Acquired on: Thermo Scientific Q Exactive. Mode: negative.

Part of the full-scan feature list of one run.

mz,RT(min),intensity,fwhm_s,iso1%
167.013,9.13,2.7e5,8,-
83.025,9.13,4.0e5,18,-
284.095,9.13,1.5e5,17,-
302.106,9.15,6.0e5,16,-
332.144,9.15,1.3e5,7,-
92.928,9.16,2.9e5,8,-
317.148,9.16,1.9e5,15,24
112.985,9.16,1.3e5,85,-
71.013,9.16,1.3e5,22,-
209.949,9.17,4.6e5,18,14
175.001,9.17,1.4e5,22,-
200.023,9.17,1.9e5,21,-
166.050,9.17,1.2e5,21,-
94.980,9.18,5.6e5,7,-
162.839,9.18,5.0e5,21,-
103.040,9.18,3.8e5,12,-
196.024,9.18,1.2e5,17,-
74.024,9.18,4.8e5,10,-
150.055,9.18,1.7e5,22,-
85.999,9.19,6.2e5,82,-
160.842,9.19,5.5e5,10,-
215.103,9.19,4.2e5,8,-
173.004,9.19,3.7e5,22,-
208.934,9.19,3.5e5,23,-
235.953,9.19,2.3e5,23,-
278.000,9.19,1.4e5,18,-
182.929,9.19,1.2e5,11,-
196.994,9.19,1.2e5,21,-
269.126,9.19,1.1e5,9,-
250.111,9.20,5.6e5,8,-
224.165,9.20,4.6e5,14,-
203.023,9.20,3.8e5,29,-
168.066,9.20,3.3e5,22,-
124.984,9.20,2.6e5,22,-
187.861,9.20,1.2e5,6,-
232.068,9.20,1.2e5,12,-
250.981,9.20,1.1e5,11,-
172.957,9.20,1.8e5,22,-
180.981,9.20,1.3e5,7,-
215.065,9.20,1.2e5,5,-
103.040,9.21,4.2e5,10,-
188.045,9.21,1.9e5,10,-
286.088,9.21,1.5e5,6,-
176.980,9.21,1.2e5,47,-
183.037,9.21,1.2e5,12,-
589.222,9.22,3.7e5,13,-
164.835,9.22,1.6e5,9,-
210.931,9.22,1.6e5,22,-
92.975,9.22,1.5e5,53,-
217.003,9.22,3.8e5,39,-
272.099,9.22,3.0e5,16,-
87.020,9.22,1.4e5,12,-
322.114,9.22,1.4e5,10,-
144.030,9.23,5.9e5,2,-
105.989,9.23,5.3e5,11,-
167.065,9.23,1.4e5,12,-
95.025,9.23,1.1e5,97,-
215.014,9.23,1.1e5,14,-
74.024,9.24,4.8e5,6,-
585.208,9.24,4.0e5,12,43
583.201,9.24,3.9e5,13,-
253.031,9.24,1.3e5,25,-
94.980,9.24,6.5e5,4,-
191.019,9.24,3.1e5,35,-
87.008,9.24,2.5e5,11,-
322.068,9.24,2.4e5,4,-
173.008,9.24,2.3e5,23,-
190.035,9.24,2.1e5,12,-
587.215,9.24,2.0e5,13,-
122.033,9.24,1.8e5,253,-
321.130,9.24,1.4e5,7,-
147.030,9.24,1.2e5,10,-
226.012,9.25,2.7e5,26,-
175.018,9.25,1.1e5,8,-
142.998,9.26,3.6e5,39,-
313.086,9.26,1.6e5,7,-
340.113,9.26,1.6e5,6,-
111.008,9.26,1.3e5,30,-
224.067,9.26,1.1e5,13,-
199.055,9.27,2.8e5,9,-
584.204,9.27,1.7e5,11,-
175.024,9.28,9.2e5,11,9
177.040,9.28,1.5e5,8,-
196.061,9.28,5.2e5,9,-
126.019,9.28,5.0e5,10,-
98.024,9.28,3.8e5,14,-
344.098,9.28,2.8e5,7,22
139.043,9.28,2.0e5,2,-
114.019,9.28,1.2e5,13,-
203.103,9.28,1.2e5,6,-
342.060,9.28,1.2e5,6,-
173.081,9.29,5.6e5,7,-
298.160,9.29,2.6e5,7,-
206.049,9.29,2.3e5,7,-
181.045,9.29,1.6e5,11,-
265.032,9.29,1.5e5,7,-
82.029,9.29,1.3e5,9,-
350.118,9.29,1.3e5,6,-
100.004,9.29,1.1e5,85,-
115.040,9.29,3.9e5,20,-
215.067,9.29,2.8e5,7,-
317.048,9.29,2.7e5,7,-
259.119,9.29,1.6e5,7,-
203.067,9.29,1.6e5,7,-
238.089,9.29,1.1e5,7,-
196.072,9.30,6.1e5,8,12
261.028,9.30,5.6e5,7,-
173.093,9.30,4.5e5,9,-
101.060,9.30,3.5e5,81,-
158.020,9.30,3.4e5,7,-
99.045,9.30,3.2e5,5,-
88.004,9.30,3.0e5,9,-
286.140,9.30,2.1e5,6,-
250.067,9.30,2.1e5,9,-
145.025,9.30,2.0e5,6,-
294.094,9.30,1.8e5,8,-
132.030,9.30,1.7e5,7,-
523.072,9.30,1.7e5,4,-
131.035,9.30,1.6e5,8,-
78.959,9.30,1.4e5,4,-
190.051,9.30,1.3e5,23,-
248.113,9.30,1.1e5,7,-
675.095,9.30,4.4e5,5,26
227.086,9.30,3.6e5,7,-
130.132,9.30,3.1e5,2,-
188.075,9.30,2.5e5,7,-
575.142,9.30,2.3e5,5,27
217.083,9.30,1.9e5,7,-
698.122,9.30,1.6e5,5,-
475.189,9.30,1.4e5,6,-
333.043,9.30,1.4e5,7,-
201.113,9.30,1.2e5,7,-
194.057,9.30,1.2e5,7,-
242.043,9.30,1.1e5,5,-
221.066,9.31,4.3e5,7,11
306.040,9.31,3.7e5,7,-
171.066,9.31,2.4e5,7,-
274.111,9.31,1.9e5,6,-
103.003,9.31,1.6e5,25,-
230.103,9.31,1.5e5,7,-
206.030,9.31,1.4e5,6,-
319.095,9.31,1.2e5,7,-
165.019,9.31,6.6e5,7,10
105.019,9.31,4.2e5,8,-
115.076,9.31,2.9e5,100,-
145.050,9.31,2.4e5,10,-
139.051,9.31,1.8e5,7,-
77.015,9.31,1.4e5,9,-
454.197,9.31,1.1e5,6,-
135.029,9.32,5.7e5,22,16
139.043,9.32,2.5e5,8,-
158.938,9.32,1.4e5,10,-
284.947,9.32,1.2e5,5,-
197.082,9.32,1.1e5,6,-
279.094,9.32,3.8e5,8,-
96.960,9.32,2.1e5,31,-
436.969,9.32,1.7e5,6,-
108.029,9.33,3.4e5,9,-
181.028,9.33,2.7e5,8,-
165.040,9.33,1.6e5,12,-
72.993,9.33,1.3e5,19,-
127.076,9.33,1.2e5,9,-
236.972,9.33,1.2e5,4,-
199.969,9.34,5.9e5,9,-
295.049,9.34,1.8e5,12,-
217.102,9.34,1.8e5,7,-
155.865,9.36,1.8e5,13,-
187.097,9.36,5.5e5,9,11
116.928,9.37,8.3e5,15,-
85.999,9.37,4.6e5,3,-
99.926,9.37,1.5e5,10,-
137.892,9.37,2.1e5,11,-
74.024,9.37,1.3e5,3,-
129.092,9.38,1.8e5,118,-
135.894,9.39,6.5e5,12,-
254.015,9.40,6.1e5,44,-
92.928,9.40,3.2e5,3,-
132.900,9.40,2.7e5,11,-
153.868,9.41,2.8e5,17,-
236.052,9.41,1.5e5,8,-
85.999,9.42,5.0e5,5,-
233.016,9.42,1.8e5,45,-
124.984,9.42,1.8e5,33,-
207.077,9.42,1.2e5,27,-
97.965,9.42,1.1e5,29,-
199.170,9.43,1.8e5,202,-
108.029,9.43,1.6e5,9,-
117.928,9.43,1.1e5,12,-
173.056,9.43,7.6e5,11,-
194.905,9.43,2.2e5,8,-
156.001,9.43,1.4e5,54,-
155.046,9.44,1.4e5,10,-
74.024,9.44,1.2e5,4,-
73.029,9.45,5.2e5,29,-
127.051,9.45,1.4e5,7,-
99.926,9.45,1.1e5,2,-
130.137,9.46,5.7e5,3,-
157.123,9.46,4.5e5,318,-
155.034,9.46,1.4e5,8,-
265.074,9.46,1.7e5,63,-
171.102,9.46,1.2e5,92,-
227.999,9.46,1.1e5,22,-
166.064,9.48,2.3e5,20,-
357.109,9.49,3.0e5,12,-
170.079,9.49,1.4e5,31,-
81.045,9.49,1.1e5,10,-
267.090,9.50,1.4e5,44,-
121.014,9.52,1.1e5,10,-
76.970,9.53,2.0e5,37,-
96.969,9.54,2.5e5,36,-
261.054,9.54,2.2e5,44,-
121.944,9.54,1.6e5,25,-
156.018,9.54,1.4e5,27,-
268.122,9.54,4.3e5,30,-
131.042,9.54,3.3e5,8,-
223.028,9.54,1.7e5,19,-
243.062,9.54,1.1e5,4,-
242.078,9.55,4.4e5,30,-
128.999,9.55,1.4e5,17,-
85.999,9.56,4.4e5,4,-
329.152,9.56,2.0e5,35,-
190.042,9.56,1.6e5,21,-
75.008,9.57,7.9e5,9,-
89.024,9.57,7.2e5,2,-
94.925,9.57,4.1e5,12,-
175.001,9.57,2.5e5,30,-
373.172,9.57,1.4e5,10,-
119.947,9.57,4.2e5,13,-
250.111,9.57,1.9e5,25,-
120.016,9.57,1.2e5,54,-
173.004,9.58,6.3e5,33,-
283.264,9.58,4.3e5,162,-
278.054,9.58,1.5e5,16,-
250.047,9.58,1.3e5,3,-
87.045,9.59,1.9e5,7,-
236.105,9.59,1.2e5,48,-
283.163,9.59,8.7e5,20,15
89.024,9.59,7.4e5,1,-
167.021,9.60,2.8e5,19,-
228.064,9.60,1.3e5,26,-
113.060,9.60,1.2e5,28,-
133.094,9.60,1.2e5,17,-
188.045,9.60,5.2e5,21,-
318.061,9.60,1.1e5,12,-
73.029,9.62,4.4e5,5,-
220.082,9.62,1.3e5,8,-
94.925,9.63,3.9e5,10,-
132.087,9.63,1.3e5,20,-
208.934,9.63,2.2e5,29,-
343.053,9.64,7.4e5,19,14
89.024,9.64,7.1e5,3,-
379.030,9.64,1.3e5,12,-
255.232,9.65,7.8e5,198,21
119.947,9.65,4.2e5,4,-
152.035,9.65,1.1e5,141,-
171.139,9.65,2.4e5,315,-
183.930,9.66,1.2e5,16,-
221.989,9.67,8.0e5,22,9
184.927,9.68,3.6e5,17,-
199.805,9.68,3.0e5,3,-
257.819,9.68,2.8e5,3,-
155.911,9.68,1.6e5,14,-
225.025,9.68,1.5e5,24,-
157.908,9.68,1.2e5,17,-
164.836,9.68,3.4e5,3,-
255.822,9.68,2.9e5,3,-
131.139,9.69,2.3e5,4,-
197.807,9.70,5.7e5,3,-
73.029,9.70,4.3e5,2,-
195.810,9.70,4.0e5,3,-
103.040,9.70,2.1e5,56,-
182.929,9.70,6.9e5,20,-
235.072,9.70,1.1e5,23,-
119.947,9.71,4.7e5,8,-
92.928,9.71,6.0e5,25,-
115.040,9.72,4.5e5,21,-
211.946,9.72,2.8e5,24,-
210.949,9.72,2.6e5,23,-
100.022,9.73,1.4e5,44,-
294.179,9.74,2.8e5,60,-
236.078,9.74,1.1e5,24,-
282.084,9.78,5.8e5,42,-
140.035,9.79,3.2e5,15,12
112.040,9.79,2.0e5,18,-
130.052,9.80,1.1e5,6,-
200.019,9.81,7.1e5,8,-
156.030,9.81,1.7e5,8,-
256.059,9.81,1.5e5,27,-
73.029,9.82,4.6e5,18,-
184.025,9.82,2.0e5,15,-
96.045,9.84,1.5e5,13,-
183.963,9.84,1.5e5,6,-
205.049,9.84,1.7e5,19,-
208.985,9.85,6.7e5,7,-
181.966,9.86,4.2e5,8,-
235.953,9.86,1.2e5,22,-
272.999,9.86,1.2e5,49,-
328.962,9.86,1.1e5,7,-
187.861,9.87,1.2e5,2,-
143.107,9.88,3.3e5,205,-
418.000,9.88,1.2e5,9,-
165.019,9.90,1.2e5,9,-
286.978,9.90,1.2e5,24,-
124.051,9.92,6.1e5,4,-
521.032,9.92,2.2e5,12,-
123.964,9.93,5.2e5,2,-
115.040,9.93,3.5e5,4,-
131.044,9.93,1.1e5,7,-
130.051,9.93,1.4e5,18,-
624.065,9.97,1.6e5,12,-
131.042,9.98,1.5e5,5,-
123.963,9.98,8.3e5,4,2
116.035,10.00,1.7e5,23,-
499.050,10.01,4.0e5,13,-
124.051,10.01,8.9e5,5,-
123.964,10.01,5.5e5,2,-
115.040,10.01,3.4e5,6,-
251.017,10.01,2.4e5,19,-
147.045,10.01,1.1e5,15,-
129.056,10.03,3.2e5,145,-
106.981,10.04,1.6e5,25,-
81.953,10.04,1.3e5,21,-
150.022,10.06,1.7e5,20,-
142.998,10.06,1.6e5,22,-
125.007,10.07,5.1e5,34,-
277.083,10.08,1.7e5,22,-
123.963,10.08,8.5e5,4,-
125.004,10.08,2.5e5,34,-
106.041,10.08,1.1e5,1,-
87.045,10.09,2.0e5,41,-
124.051,10.11,8.4e5,6,-
123.964,10.12,4.7e5,2,-
616.129,10.12,1.1e5,15,-
148.101,10.12,1.1e5,5,-
131.138,10.13,1.6e5,4,-
187.861,10.15,1.1e5,1,-
147.985,10.15,1.1e5,2,-
115.040,10.15,3.5e5,4,-
123.964,10.16,7.1e5,3,-
134.894,10.17,7.3e5,4,-
131.043,10.17,1.4e5,3,-
149.047,10.17,5.3e5,70,-
148.101,10.17,1.2e5,6,-
124.051,10.18,7.1e5,4,-
247.166,10.18,3.3e5,15,-
129.092,10.18,1.7e5,97,-
128.071,10.18,2.8e5,52,-
73.029,10.21,4.7e5,86,-
105.989,10.22,4.7e5,17,-
124.052,10.23,5.5e5,2,-
356.171,10.23,1.5e5,91,-
131.042,10.23,1.4e5,5,-
134.894,10.26,5.8e5,17,-
105.989,10.26,4.7e5,2,-
124.051,10.27,6.0e5,4,-
123.962,10.27,5.9e5,3,-
83.025,10.29,3.7e5,6,-
124.052,10.30,5.8e5,2,-
122.976,10.30,2.7e5,43,-
283.078,10.31,2.8e5,31,-
142.998,10.31,1.2e5,2,-
123.963,10.33,5.9e5,10,-
147.985,10.33,1.1e5,7,-
179.988,10.34,1.3e5,6,-
180.142,10.35,1.3e5,4,-
130.132,10.40,1.9e5,2,-
179.990,10.40,1.3e5,2,-
124.051,10.42,5.5e5,8,-
123.963,10.44,5.1e5,7,-
180.142,10.44,1.3e5,5,-
115.076,10.44,2.4e5,169,-
163.040,10.45,1.8e5,13,-
150.039,10.46,4.3e5,70,-
112.985,10.46,1.3e5,129,-
130.041,10.47,5.4e5,2,-
210.061,10.47,1.9e5,28,-
207.051,10.48,2.5e5,36,-
213.071,10.50,7.5e5,41,-
180.143,10.50,1.6e5,10,-
276.066,10.50,1.6e5,26,-
124.052,10.53,4.2e5,2,-
130.135,10.53,3.7e5,2,-
124.984,10.53,1.5e5,10,-
230.046,10.53,1.2e5,36,-
130.038,10.58,1.3e5,5,-
123.963,10.61,4.0e5,6,-
130.135,10.62,2.3e5,3,-
130.133,10.64,2.3e5,2,-
87.020,10.64,1.7e5,30,-
179.988,10.64,1.5e5,4,-
165.033,10.68,1.5e5,60,-
130.041,10.70,1.5e5,2,-
123.964,10.70,3.0e5,3,-
179.991,10.70,1.2e5,2,-
130.134,10.71,1.7e5,3,-
180.143,10.71,1.5e5,3,10
130.039,10.73,1.6e5,3,-
123.963,10.74,3.5e5,3,-
179.989,10.74,1.5e5,4,-
116.031,10.75,1.9e5,3,-
